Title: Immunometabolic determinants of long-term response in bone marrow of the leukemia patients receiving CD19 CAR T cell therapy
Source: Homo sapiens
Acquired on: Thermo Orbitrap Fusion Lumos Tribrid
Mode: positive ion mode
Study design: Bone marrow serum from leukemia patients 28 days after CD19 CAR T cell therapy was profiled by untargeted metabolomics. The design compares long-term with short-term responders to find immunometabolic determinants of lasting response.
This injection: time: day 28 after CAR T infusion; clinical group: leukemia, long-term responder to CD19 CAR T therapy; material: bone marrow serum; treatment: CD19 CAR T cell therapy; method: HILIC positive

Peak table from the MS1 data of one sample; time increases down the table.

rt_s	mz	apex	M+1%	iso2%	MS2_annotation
437	158.0672	2.1e6	-	-	C4H8N5O2+
437	169.0942	2.0e6	-	-
437	490.0621	2.0e6	-	-
438	160.0345	2.3e7	6	-
438	324.0407	1.6e7	11	-
438	580.1152	7.4e6	-	-
438	242.0377	5.1e6	-	-
438	202.0311	2.8e6	-	-
438	662.1184	2.7e6	-	-
438	406.0438	5.6e6	12	-
438	488.0466	4.6e6	18	-
438	135.0028	3.3e6	-	-
438	186.9849	2.8e6	-	-
438	570.0494	2.2e6	-	-
439	178.2879	4.2e6	-	-
440	269.0121	6.2e6	-	-
440	269.0206	3.9e6	-	-
440	762.0196	3.1e6	-	-
440	299.0092	3.1e6	-	-
440	187.0082	2.0e6	-	-
442	268.9986	1.3e9	7	1
442	351.0015	4.2e8	8	2
442	433.0045	3.9e8	10	3
442	515.0073	2.1e8	13	3
442	597.0107	7.0e7	14	4
442	679.0133	2.9e7	18	4
442	761.0161	1.5e7	-	-
442	254.9828	2.3e6	-	-
442	186.9954	5.5e8	4	1
443	104.9923	3.1e8	2	1
443	169.9859	2.8e6	-	-
443	333.9921	2.7e6	-	-
444	225.0347	1.1e7	6	-
444	285.0556	2.8e6	-	-
444	165.0134	2.4e6	-	-
447	174.0138	2.9e6	-	-
447	338.0200	2.5e6	-	-
448	517.0158	4.4e6	18	-
448	599.0193	2.2e6	12	-
448	353.0107	1.6e7	12	-
448	435.0133	9.3e6	14	-
448	126.1365	3.5e6	-	-
449	167.0229	5.6e7	4	1
449	189.0047	3.8e7	4	1
449	271.0077	2.5e7	7	2
449	333.0386	1.9e7	8	-
449	355.0203	1.4e7	8	-
449	311.0567	1.3e7	-	-
449	437.0232	3.1e6	11	-
449	499.0540	3.0e6	-	-
449	521.0356	2.6e6	-	-
449	249.0260	2.3e6	-	-
451	515.0073	2.2e7	13	-
451	597.0107	5.9e6	17	-
451	679.0133	2.1e6	-	-
454	312.0408	5.3e6	10	11
454	126.1365	3.0e6	-	-
454	148.0345	5.1e6	6	-
456	167.0229	2.3e7	4	-
456	189.0047	1.7e7	4	-
456	271.0077	1.0e7	6	-
456	333.0385	7.4e6	-	-
456	355.0203	6.0e6	9	-
456	353.0106	5.6e6	12	-
456	311.0568	4.4e6	-	-
470	126.1365	2.1e6	-	-
477	144.1019	3.3e6	6	-
477	184.0945	3.1e7	7	-
477	134.0188	9.2e6	-	-
477	102.0913	2.0e6	4	-
478	162.1125	5.2e8	8	-	C7H16NO3+
478	90.0549	1.2e7	3	-
478	132.0656	2.9e6	8	-
481	132.0768	3.9e7	5	-	Creatine, C4H9N3O2 [M+H]+
481	154.0587	6.2e6	4	-
481	188.1030	3.5e6	7	-	C7H14N3O3+
481	176.0407	3.5e6	5	-
481	136.0481	3.4e6	5	-
483	104.9923	5.6e6	-	-
483	186.9954	3.9e6	5	-
483	268.9985	2.1e6	8	-
491	118.0611	2.5e6	3	-	C3H8N3O2+
491	120.0655	7.0e6	4	-	C4H10NO3+
491	164.0294	5.0e6	5	-
492	129.0659	3.0e7	6	1	C5H9N2O2+
492	83.0604	3.9e6	4	-	C4H7N2+
492	173.0298	3.4e6	5	-
494	160.1332	1.8e7	9	-	5-Aminovaleric acid betaine, C8H18NO2 [M]+
499	146.1176	1.7e7	8	-	C7H16NO2+
502	414.3003	1.3e7	29	4	C26H40NO3+
502	432.3106	3.2e6	27	5
502	626.3531	3.0e6	36	9	C32H52NO11+
502	648.3349	1.9e6	34	11	C32H51NNaO11+
503	333.1156	3.3e6	13	-
503	289.0895	2.0e6	11	-
505	281.1132	2.4e6	13	-	Asp-Phe, C13H16N2O5 [M+H]+
508	280.0921	3.9e7	8	1
508	197.1033	1.1e7	8	-	C8H13N4O2+
508	448.1430	1.9e6	14	-
508	258.1102	1.0e8	8	1	C8H21NO6P+
